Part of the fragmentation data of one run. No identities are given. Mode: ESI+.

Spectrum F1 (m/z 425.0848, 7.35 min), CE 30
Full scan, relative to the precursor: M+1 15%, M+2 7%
- dominant, >50%: 425.0850
- trace, <4%: 100.1207

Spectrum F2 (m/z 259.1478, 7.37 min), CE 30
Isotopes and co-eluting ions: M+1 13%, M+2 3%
- dominant, >50%: 213.5529	122.9244
- major, 15-50%: 213.5282	62.3632	57.2493
- minor, 4-15%: 116.9132	71.1238	54.3204	53.0483

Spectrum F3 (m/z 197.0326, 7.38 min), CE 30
- dominant, >50%: 197.1732
- trace, <4%: 197.1295

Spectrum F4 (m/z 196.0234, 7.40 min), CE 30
- dominant, >50%: 95.0856	84.0445	81.0699

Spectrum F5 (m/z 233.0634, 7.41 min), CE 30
- dominant, >50%: 233.0633
- trace, <4%: 216.0854	170.1178	160.0230	142.9964	96.9218

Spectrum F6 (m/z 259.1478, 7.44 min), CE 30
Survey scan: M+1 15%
- dominant, >50%: 219.8834	122.9249
- major, 15-50%: 151.8685

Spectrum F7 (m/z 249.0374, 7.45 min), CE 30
- dominant, >50%: 249.0376
- minor, 4-15%: 148.4329	112.9864	112.8958	95.6606	85.4222	69.3610	58.4051	53.6235

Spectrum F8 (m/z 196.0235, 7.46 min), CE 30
- dominant, >50%: 95.0856	86.0681	84.0445	81.0699

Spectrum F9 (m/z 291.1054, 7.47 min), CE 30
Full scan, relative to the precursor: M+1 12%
- dominant, >50%: 291.1052
- trace, <4%: 291.0284

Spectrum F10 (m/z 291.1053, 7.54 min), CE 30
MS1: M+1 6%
- dominant, >50%: 291.1052
- trace, <4%: 72.7731

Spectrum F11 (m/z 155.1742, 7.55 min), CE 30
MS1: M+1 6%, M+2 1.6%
- dominant, >50%: 155.1741
- major, 15-50%: 87.0442

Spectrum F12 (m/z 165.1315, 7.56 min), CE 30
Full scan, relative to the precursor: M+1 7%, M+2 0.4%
- dominant, >50%: 165.1314
- major, 15-50%: 103.0391
- trace, <4%: 105.1102	85.0285

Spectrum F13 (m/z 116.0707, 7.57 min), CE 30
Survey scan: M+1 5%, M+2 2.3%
- dominant, >50%: 70.0653
- major, 15-50%: 116.0708

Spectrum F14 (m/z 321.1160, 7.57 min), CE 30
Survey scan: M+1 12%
- dominant, >50%: 321.1157
- trace, <4%: 321.2051	321.1866	321.0270

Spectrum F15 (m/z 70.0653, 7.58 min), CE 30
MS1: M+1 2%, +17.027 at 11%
- dominant, >50%: 70.0652
- trace, <4%: 68.0496

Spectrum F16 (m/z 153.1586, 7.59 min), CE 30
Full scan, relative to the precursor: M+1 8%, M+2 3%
- dominant, >50%: 153.1585
- major, 15-50%: 85.0285

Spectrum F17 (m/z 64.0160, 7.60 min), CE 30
- dominant, >50%: 61.6847	55.5240

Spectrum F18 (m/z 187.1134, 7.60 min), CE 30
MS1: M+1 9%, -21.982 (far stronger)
- dominant, >50%: 125.0211
- major, 15-50%: 187.1130
- trace, <4%: 143.0321

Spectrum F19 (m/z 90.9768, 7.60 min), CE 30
- dominant, >50%: 74.7141

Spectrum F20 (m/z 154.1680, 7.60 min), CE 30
- dominant, >50%: 154.1681
- major, 15-50%: 87.0442
- trace, <4%: 111.0909	86.0318	85.0284

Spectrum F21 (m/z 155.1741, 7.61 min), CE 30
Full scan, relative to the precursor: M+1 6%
- dominant, >50%: 155.1741
- major, 15-50%: 87.0442	69.1374

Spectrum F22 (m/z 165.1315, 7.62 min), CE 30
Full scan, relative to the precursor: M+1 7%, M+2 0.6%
- dominant, >50%: 165.1315
- minor, 4-15%: 103.0391
- trace, <4%: 105.1103	85.0285

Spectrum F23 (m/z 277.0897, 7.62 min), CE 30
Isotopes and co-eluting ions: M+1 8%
- dominant, >50%: 277.0896
- trace, <4%: 277.1605

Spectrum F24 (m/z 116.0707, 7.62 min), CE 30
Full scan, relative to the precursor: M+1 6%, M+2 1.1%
- dominant, >50%: 70.0653
- major, 15-50%: 116.0707

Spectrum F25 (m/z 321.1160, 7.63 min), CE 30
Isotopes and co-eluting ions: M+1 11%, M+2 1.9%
- dominant, >50%: 321.1157
- trace, <4%: 321.2041	321.1870	321.0259

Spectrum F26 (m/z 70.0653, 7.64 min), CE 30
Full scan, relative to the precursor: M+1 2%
- dominant, >50%: 70.0652
- trace, <4%: 68.0497

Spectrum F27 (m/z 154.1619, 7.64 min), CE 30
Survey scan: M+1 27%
- dominant, >50%: 154.1621
- minor, 4-15%: 87.0441
- trace, <4%: 86.0318

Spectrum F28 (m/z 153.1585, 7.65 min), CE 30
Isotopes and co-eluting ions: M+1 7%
- dominant, >50%: 153.1585
- trace, <4%: 85.0287

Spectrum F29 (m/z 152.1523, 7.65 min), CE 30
- dominant, >50%: 152.1522
- trace, <4%: 85.0284

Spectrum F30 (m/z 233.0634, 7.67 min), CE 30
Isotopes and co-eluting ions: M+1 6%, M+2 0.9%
- dominant, >50%: 233.0633
- trace, <4%: 233.1180

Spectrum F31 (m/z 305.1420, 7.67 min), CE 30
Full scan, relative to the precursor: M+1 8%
- dominant, >50%: 305.1419
- minor, 4-15%: 143.0891
- trace, <4%: 187.0787	169.0684

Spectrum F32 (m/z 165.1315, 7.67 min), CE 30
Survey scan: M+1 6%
- dominant, >50%: 165.1314
- minor, 4-15%: 103.0390
- trace, <4%: 105.1102	85.0285

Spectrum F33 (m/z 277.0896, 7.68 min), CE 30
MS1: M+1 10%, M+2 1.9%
- dominant, >50%: 277.0895
- trace, <4%: 69.2692

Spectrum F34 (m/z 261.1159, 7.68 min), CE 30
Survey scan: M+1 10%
- dominant, >50%: 261.1158
- minor, 4-15%: 99.0629
- trace, <4%: 187.0795	169.0684

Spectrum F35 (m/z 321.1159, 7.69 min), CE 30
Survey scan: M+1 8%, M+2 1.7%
- dominant, >50%: 321.1157
- trace, <4%: 80.2749

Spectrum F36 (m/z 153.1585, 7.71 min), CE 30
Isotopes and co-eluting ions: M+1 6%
- dominant, >50%: 153.1585
- major, 15-50%: 66.1156
- minor, 4-15%: 68.1296

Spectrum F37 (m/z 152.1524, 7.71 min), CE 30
- dominant, >50%: 152.1522
- trace, <4%: 110.0419

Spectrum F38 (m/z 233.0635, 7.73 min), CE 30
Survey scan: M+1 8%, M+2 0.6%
- dominant, >50%: 233.0634
- trace, <4%: 214.8043

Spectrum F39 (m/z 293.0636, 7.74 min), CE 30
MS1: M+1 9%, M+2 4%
- dominant, >50%: 293.0611
- minor, 4-15%: 266.4704	219.5724	219.5526	138.7358	62.3032	51.2549

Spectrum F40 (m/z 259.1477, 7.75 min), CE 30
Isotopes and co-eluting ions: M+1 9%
- dominant, >50%: 216.7020
- major, 15-50%: 216.7229	87.5035	74.2234	55.4827

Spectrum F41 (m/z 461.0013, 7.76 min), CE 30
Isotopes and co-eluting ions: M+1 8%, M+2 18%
- dominant, >50%: 461.0016
- major, 15-50%: 213.4349
- trace, <4%: 159.0119	126.0692	93.2916	91.6548	90.7423	70.8196	54.3722

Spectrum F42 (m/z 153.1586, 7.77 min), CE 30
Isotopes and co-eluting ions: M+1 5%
- dominant, >50%: 153.1585
- major, 15-50%: 66.1156
- minor, 4-15%: 68.1296

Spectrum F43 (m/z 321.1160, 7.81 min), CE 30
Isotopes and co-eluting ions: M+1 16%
- dominant, >50%: 321.1158

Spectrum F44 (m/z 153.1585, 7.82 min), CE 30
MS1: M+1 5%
- dominant, >50%: 153.1585
- trace, <4%: 136.0216

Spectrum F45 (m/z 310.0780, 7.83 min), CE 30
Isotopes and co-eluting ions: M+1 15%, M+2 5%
- dominant, >50%: 148.0249
- minor, 4-15%: 310.0791
- trace, <4%: 163.9933

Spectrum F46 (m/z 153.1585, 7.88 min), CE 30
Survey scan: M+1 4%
- dominant, >50%: 153.1585
- trace, <4%: 136.0216	135.0918	135.0639	125.0959	107.0850	94.0651

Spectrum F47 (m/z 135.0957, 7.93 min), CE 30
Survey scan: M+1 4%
- dominant, >50%: 135.0956	93.0739
- trace, <4%: 118.0693	117.0851	90.0742

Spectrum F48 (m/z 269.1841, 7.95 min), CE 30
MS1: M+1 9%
- dominant, >50%: 135.0956
- minor, 4-15%: 93.0739

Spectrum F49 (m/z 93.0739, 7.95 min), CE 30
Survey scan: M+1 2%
- dominant, >50%: 93.0739
- minor, 4-15%: 54.4103
- trace, <4%: 64.7035

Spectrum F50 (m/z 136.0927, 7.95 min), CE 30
- dominant, >50%: 94.0772	93.0739
- minor, 4-15%: 94.0709
- trace, <4%: 118.0886	91.0777

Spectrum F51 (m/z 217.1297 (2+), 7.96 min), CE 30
- dominant, >50%: 217.1297
- major, 15-50%: 200.1031	158.0809
- minor, 4-15%: 175.1201	157.0972	116.0708	115.0867	113.0711	112.0865	70.0653
- trace, <4%: 199.1191	161.0260	143.9996	142.9962	114.0910	112.0754	60.0559	54.2832

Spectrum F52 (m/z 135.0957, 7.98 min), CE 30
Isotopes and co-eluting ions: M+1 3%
- dominant, >50%: 135.0957	93.0739
- trace, <4%: 90.0743	56.1824	50.7998

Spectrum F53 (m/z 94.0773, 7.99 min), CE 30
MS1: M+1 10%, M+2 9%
- dominant, >50%: 94.0652
- major, 15-50%: 94.0770	93.8729

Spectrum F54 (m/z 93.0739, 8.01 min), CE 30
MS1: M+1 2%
- dominant, >50%: 93.0736
- major, 15-50%: 77.1292	67.7073	59.2245

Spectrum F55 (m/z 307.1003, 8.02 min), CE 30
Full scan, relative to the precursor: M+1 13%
- dominant, >50%: 307.1002
- trace, <4%: 307.0153

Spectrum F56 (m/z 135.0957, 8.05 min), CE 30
- dominant, >50%: 135.0957	93.0739
- trace, <4%: 108.6212	100.6256	63.4427	58.6860	54.1751

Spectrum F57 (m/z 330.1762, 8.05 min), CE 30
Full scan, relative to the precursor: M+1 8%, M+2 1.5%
- dominant, >50%: 213.5655	90.0551
- major, 15-50%: 123.0655
- minor, 4-15%: 285.4543	219.2991	202.8984	149.2376	120.5620

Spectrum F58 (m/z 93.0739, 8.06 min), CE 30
- dominant, >50%: 60.5368

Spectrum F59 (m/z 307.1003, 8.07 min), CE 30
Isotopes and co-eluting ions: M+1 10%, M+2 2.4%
- dominant, >50%: 307.1000
- trace, <4%: 307.1839	307.0177

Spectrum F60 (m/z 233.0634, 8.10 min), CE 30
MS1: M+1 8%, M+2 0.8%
- dominant, >50%: 233.0636	146.0601
- minor, 4-15%: 88.0393
- trace, <4%: 170.1178	160.0226

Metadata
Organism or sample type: Arabidopsis thaliana
MS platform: Thermo Q Exactive HF hybrid Orbitrap
Method: HILIC amide, positive mode
Material: plant tissue
Study: Arabidopsis Nit1 knockout metabolomics
